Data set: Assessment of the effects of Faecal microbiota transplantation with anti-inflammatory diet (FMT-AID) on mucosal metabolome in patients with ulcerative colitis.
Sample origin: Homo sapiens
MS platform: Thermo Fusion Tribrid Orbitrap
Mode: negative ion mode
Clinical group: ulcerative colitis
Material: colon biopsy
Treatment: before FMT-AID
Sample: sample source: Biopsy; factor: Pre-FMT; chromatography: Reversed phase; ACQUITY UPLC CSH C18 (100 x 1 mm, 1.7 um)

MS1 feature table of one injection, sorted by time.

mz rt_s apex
640.5164 658 2.8e4
664.4477 658 2.7e4
619.5065 658 2.6e4
194.0458 658 2.5e4
433.1911 658 2.5e4
567.5371 658 2.4e4
390.3150 658 2.1e4
183.0298 658 2.0e4
387.1149 658 1.7e4
77.7927 658 1.4e4
377.2735 660 2.3e5
293.1799 660 1.5e5
434.2684 660 1.2e5
608.5271 660 9.3e4
353.2009 660 8.1e4
561.3553 660 7.8e4
130.9463 660 7.3e4
110.9757 660 7.3e4
368.2425 660 5.9e4
341.1962 660 5.7e4
684.4530 660 5.4e4
132.9482 660 5.2e4
311.1777 660 5.1e4
397.2272 660 5.0e4
152.0352 660 4.3e4
531.2740 660 4.0e4
625.5169 660 3.7e4
736.4941 660 3.2e4
555.2738 660 3.1e4
746.5140 660 2.9e4
183.0116 660 2.8e4
747.5189 660 2.8e4
511.3053 660 2.5e4
673.4810 660 2.5e4
112.9874 660 2.4e4
493.2944 660 2.2e4
337.2061 660 2.2e4
530.2716 660 1.9e4
231.0036 660 1.4e4
581.2561 662 2.5e5
483.2736 662 1.7e5
509.2893 662 1.6e5
391.2892 662 7.9e4
412.3439 662 5.9e4
283.1090 662 5.5e4
451.2837 662 4.3e4
534.3207 662 4.1e4
552.5004 662 3.7e4
426.2270 662 2.8e4
325.2750 662 2.8e4
115.9177 662 2.7e4
129.0192 662 1.4e4
530.3028 663 1.9e5
480.3102 663 9.4e4
626.2774 663 7.0e4
325.2384 663 7.0e4
645.4500 663 6.2e4
398.3281 663 5.5e4
731.5612 663 5.4e4
557.3218 663 5.0e4
676.3073 663 4.9e4
325.1959 663 3.1e4
459.2155 663 1.6e4
422.2686 665 2.5e5
327.2908 665 1.5e5
452.2982 665 1.4e5
485.3281 665 1.2e5
590.3476 665 6.7e4
166.9984 665 4.6e4
297.1633 665 3.3e4
435.2887 665 3.1e4
557.4585 665 2.7e4
520.2667 667 1.9e5
271.2283 667 1.1e5
552.2043 667 8.0e4
355.2649 667 6.5e4
257.2125 667 4.5e4
510.2927 667 4.1e4
550.3882 667 3.2e4
168.0301 667 3.1e4
313.2750 667 2.7e4
431.1752 667 2.5e4
328.2577 667 2.4e4
553.3160 667 1.9e4
546.4668 669 2.7e5
232.0002 669 1.6e5
102.9319 669 1.4e5
309.1750 669 1.2e5
379.1801 669 1.2e5
655.4231 669 1.1e5
519.2525 669 9.4e4
643.4449 669 8.5e4
232.9927 669 8.1e4
115.9181 669 8.1e4
311.1585 669 6.6e4
429.1802 669 6.3e4
417.2241 669 4.6e4
291.1641 669 2.2e4
792.7464 669 2.2e4
208.9216 669 2.2e4
164.0716 669 1.4e4
77.3813 670 1.8e5
393.2784 670 1.2e5
403.3073 670 7.4e4
395.2762 670 3.7e4
397.1694 670 3.5e4
277.1807 670 1.5e4
297.1665 670 1.4e4
717.4109 672 1.9e5
249.1498 672 1.1e5
423.2759 672 8.6e4
299.2020 672 4.8e4
399.2761 672 4.2e4
688.4936 672 2.3e4
634.3351 674 1.7e5
556.3190 674 1.1e5
448.2841 674 6.2e4
652.2936 674 5.1e4
239.0598 674 4.0e4
506.3265 674 3.5e4
389.2471 674 2.6e4
578.2202 676 1.5e5
478.3153 676 1.2e5
478.2731 676 1.1e5
478.3115 676 7.9e4
478.3211 676 5.3e4
570.4859 676 4.9e4
478.3277 676 3.8e4
132.9001 676 1.7e4
136.8915 677 1.4e5
429.1957 677 7.7e4
506.2903 677 4.1e4
135.8946 677 4.0e4
130.9410 677 3.6e4
614.2697 677 3.5e4
119.5734 677 3.4e4
656.4579 677 2.8e4
128.9496 679 2.7e5
114.9341 679 2.5e5
642.4418 679 1.8e5
504.3104 679 1.6e5
133.9234 679 1.6e5
132.9423 679 1.6e5
118.9267 679 1.4e5
367.2413 679 1.0e5
663.5377 679 9.9e4
117.9360 679 6.5e4
333.2205 679 4.5e4
467.2401 679 4.3e4
182.0457 679 4.3e4
134.9217 679 3.6e4
640.4456 679 3.2e4
485.2725 679 3.0e4
479.1954 679 3.0e4
295.1377 679 2.9e4
549.4670 679 2.8e4
447.1847 679 2.2e4
267.1440 679 2.0e4
347.2597 679 1.9e4
433.2731 679 1.8e4
122.0246 679 1.5e4
172.9913 681 2.5e5
98.9391 681 2.3e5
740.5251 681 2.2e5
151.0399 681 9.0e4
434.3050 681 8.4e4
100.9347 681 7.9e4
616.3629 681 7.3e4
311.1797 681 6.2e4
381.3379 681 5.0e4
668.4782 681 4.8e4
548.4097 681 4.7e4
750.5304 681 4.7e4
534.3574 681 4.2e4
416.2422 681 4.1e4
586.4984 681 4.0e4
543.4670 681 3.9e4
331.2762 681 3.9e4
424.2773 681 3.5e4
491.3600 681 3.5e4
761.5827 681 3.1e4
135.0310 681 2.8e4
513.2743 681 1.9e4
233.0010 681 1.9e4
423.2526 681 1.8e4
571.4882 681 1.6e4
340.2037 682 2.6e5
337.3116 682 2.6e5
524.3364 682 2.5e5
299.1491 682 2.1e5
421.2273 682 1.3e5
309.1536 682 7.7e4
100.9350 682 6.7e4
312.9927 682 6.0e4
802.5625 682 5.2e4
520.3782 682 4.7e4
130.9469 682 4.3e4
623.5379 682 4.1e4
392.2085 682 3.8e4
112.0516 682 3.6e4
613.5168 682 3.4e4
503.2658 682 3.2e4
387.3278 682 2.9e4
74.4970 682 2.1e4
644.4477 682 1.9e4
277.1446 682 1.8e4
554.3471 684 2.2e5
536.2094 684 1.5e5
486.2996 684 1.4e5
359.0348 684 8.8e4
639.4421 684 5.4e4
572.2592 684 5.0e4
130.9465 684 4.8e4
682.4731 684 3.6e4
449.2680 684 3.4e4
337.1848 684 3.0e4
355.1955 684 2.4e4
779.5658 684 2.4e4
383.3174 684 2.4e4
379.2166 684 2.0e4
130.9478 684 2.0e4
353.2159 684 1.8e4
415.2262 684 1.8e4
129.0192 684 1.7e4
473.2835 684 1.5e4
417.3341 686 2.0e5
409.2730 686 1.3e5
508.3570 686 8.7e4
468.3103 686 7.1e4
109.0707 686 5.2e4
516.3466 686 5.0e4
752.5468 686 5.0e4
399.1486 686 4.7e4
100.9355 686 3.7e4
109.0719 686 3.5e4
328.1838 686 3.4e4
130.9292 686 3.4e4
686.4683 686 3.4e4
666.5146 686 3.0e4
339.2542 686 2.8e4
263.1655 686 2.3e4
617.5123 686 2.3e4
289.1485 686 2.0e4
359.2960 688 2.3e5
592.3631 688 1.9e5
327.1272 688 1.5e5
257.2277 688 1.4e5
840.7470 688 8.7e4
437.1929 688 7.8e4
227.2016 688 7.7e4
301.2076 688 6.9e4
427.1801 688 5.6e4
449.1495 688 5.0e4
431.1766 688 4.1e4
459.2227 688 3.5e4
293.1761 688 3.2e4
478.3313 688 2.9e4
339.1737 688 2.6e4
229.0541 688 2.0e4
324.1724 688 1.5e4
789.2260 689 2.4e5
377.1430 689 1.4e5
311.1585 689 6.5e4
395.2419 689 5.9e4
720.2697 689 5.7e4
506.3626 689 4.7e4
297.1433 689 3.8e4
354.1509 689 3.0e4
693.2507 689 2.4e4
325.1753 689 2.3e4
164.0715 689 2.0e4
77.7920 689 1.8e4
277.2175 691 2.7e5
826.5620 691 2.4e5
600.5219 691 2.2e5
526.3524 691 1.7e5
703.2797 691 8.1e4
508.3417 691 8.1e4
553.4958 691 5.3e4
590.4931 691 4.8e4
489.2865 691 3.9e4
628.5536 691 3.9e4
850.5622 691 3.3e4
339.2152 691 3.2e4
408.2163 691 3.0e4
716.5686 691 2.4e4
285.1265 691 2.4e4
65.0589 691 2.2e4
145.0868 691 1.5e4
596.5270 693 1.3e5
369.1745 693 1.1e5
550.3525 693 6.3e4
311.1592 693 5.9e4
514.2759 693 4.9e4
269.1314 693 3.3e4
594.5113 693 3.2e4
269.2490 693 2.6e4
171.9468 693 2.4e4
392.2929 693 1.8e4
581.5272 693 1.8e4
614.5375 693 1.6e4
443.2481 695 1.3e5
626.5371 695 3.9e4
370.2969 695 3.8e4
410.3282 695 3.7e4
297.1448 695 2.8e4
489.2540 695 2.6e4
568.3631 697 1.3e5
562.2253 697 7.7e4
598.2749 697 3.5e4
580.3630 697 3.0e4
297.1439 698 3.1e4
520.2584 698 3.0e4
592.2578 698 2.0e4
307.2646 700 2.7e5
407.1897 700 1.1e5
552.4642 700 5.7e4
492.3102 700 5.1e4
548.2983 700 3.7e4
494.3259 700 3.3e4
375.2522 700 2.6e4
530.3255 700 2.5e4
536.5050 700 1.7e4
582.4837 700 1.5e4
627.5406 700 1.4e4
582.5355 700 1.1e4
253.2174 702 1.1e5
353.1429 702 7.8e4
744.4245 702 5.5e4
621.5223 702 3.0e4
672.5075 702 2.9e4
666.4628 702 2.3e4
455.1954 702 2.2e4
321.2052 702 1.9e4
437.2227 702 1.6e4
102.9334 703 4.1e4
401.1487 703 3.4e4
417.2417 703 2.6e4
353.3065 703 2.3e4
383.1757 703 2.0e4
622.4099 703 1.7e4
150.9343 703 1.4e4
88.0402 703 1.2e4
574.4794 705 1.2e5
574.4235 705 7.4e4
341.1797 705 6.2e4
815.5546 705 6.1e4
327.1641 705 5.0e4
401.2914 705 4.8e4
852.5780 705 2.5e4
620.2933 705 2.5e4
530.2712 705 2.3e4
620.3550 705 2.2e4
542.3390 705 1.9e4
824.5467 705 1.5e4
74.2730 705 1.1e4
540.3314 707 1.2e5
393.1724 707 1.0e5
146.9232 707 9.6e4
660.3696 707 9.1e4
800.5462 707 5.2e4
828.5757 707 4.6e4
148.9186 707 3.3e4
650.4986 707 2.9e4
597.3057 707 2.5e4
518.2869 707 2.4e4
297.1635 707 2.4e4
411.0945 707 2.2e4
155.0016 707 2.2e4
391.2626 707 2.1e4
455.2482 707 2.1e4
325.1959 707 1.7e4
455.1429 707 1.6e4
591.4135 707 1.6e4
174.9603 707 1.6e4
90.9334 707 1.3e4
509.1144 707 1.3e4
66.6112 707 1.1e4
226.9660 708 7.2e4
254.6231 708 4.5e4
433.2366 708 3.1e4
501.2823 708 2.3e4
325.1486 708 2.3e4
427.1115 708 2.0e4
174.9515 708 1.4e4
544.2681 708 1.4e4
221.1312 708 1.4e4
833.5142 708 1.4e4
329.2488 708 1.3e4
451.0871 708 1.2e4
464.3150 710 1.9e5
192.9288 710 1.8e5
209.0948 710 1.1e5
471.2427 710 5.6e4
441.1271 710 3.6e4
148.9388 710 3.4e4
319.2280 710 2.9e4
595.2899 710 2.8e4
440.8896 710 2.2e4
433.1284 710 2.2e4
